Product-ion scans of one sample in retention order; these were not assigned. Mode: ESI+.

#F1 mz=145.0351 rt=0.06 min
84.9597=19.6
97.0075=11.3
121.9661=4.9
122.0192=100.0

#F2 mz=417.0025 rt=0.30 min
62.9821=4.7
80.9479=11.7
199.9905=30.7
255.0323=13.0
269.0487=5.7
323.0200=6.3
337.0361=6.2
359.0450=7.9
381.0256=100.0
382.0296=8.3

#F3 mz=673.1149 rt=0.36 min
204.0247=4.3
279.0547=4.9
315.0791=67.5
337.0615=100.0
381.0256=33.9

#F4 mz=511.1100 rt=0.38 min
225.0544=11.8
243.0653=15.7
269.0437=10.3
287.0549=36.9
305.0647=6.3
331.0443=100.0
332.0464=5.2

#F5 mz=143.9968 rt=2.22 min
78.9971=4.5
84.9597=100.0
97.0076=28.4
102.0129=4.3
102.9702=26.2
120.0236=76.8
120.9808=10.4
122.0191=79.1

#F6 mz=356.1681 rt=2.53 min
63.0383=3.8
64.8962=3.6
87.0133=3.9
91.8814=3.3
200.9116=4.2
252.2079=4.0
294.0898=4.0
356.1691=100.0

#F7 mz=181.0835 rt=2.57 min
56.9652=100.0
97.9911=20.8
116.0018=29.7
116.9721=67.8
134.0123=21.7
135.0802=6.7
140.0676=11.2
140.9513=9.9
148.9615=7.6
181.0849=6.6

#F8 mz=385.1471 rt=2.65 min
54.9461=5.4
186.9559=6.0
220.1326=44.0
221.1350=11.8
385.1474=100.0

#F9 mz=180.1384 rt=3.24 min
56.9652=100.0
97.9913=36.9
116.0018=39.4
116.9719=16.6
134.0123=25.2
140.0678=4.7
180.1379=29.4

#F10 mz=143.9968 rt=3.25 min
60.9580=6.4
79.0179=6.8
84.9597=97.4
97.0076=27.7
102.0130=5.5
102.9702=21.4
120.0235=68.2
120.9809=10.5
122.0191=100.0

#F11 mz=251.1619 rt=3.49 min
84.0373=4.7
229.0740=11.7
251.1613=100.0

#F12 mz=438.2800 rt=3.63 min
53.9366=5.3
89.0599=6.6
92.1242=5.9
274.2169=13.6
292.2260=11.4
438.2847=100.0

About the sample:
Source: Homo sapiens
Instrument: Q Exactive
Study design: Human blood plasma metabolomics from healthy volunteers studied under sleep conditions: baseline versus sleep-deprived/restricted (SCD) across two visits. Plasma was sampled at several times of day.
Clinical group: sleep deprivation
Method: C18 positive mode Q Exactive
Extract: methanol-water (4:1)
Material: blood plasma
Time: Visit2
Sampling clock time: 11:15
Title: ONR Primary - Human-Plasma
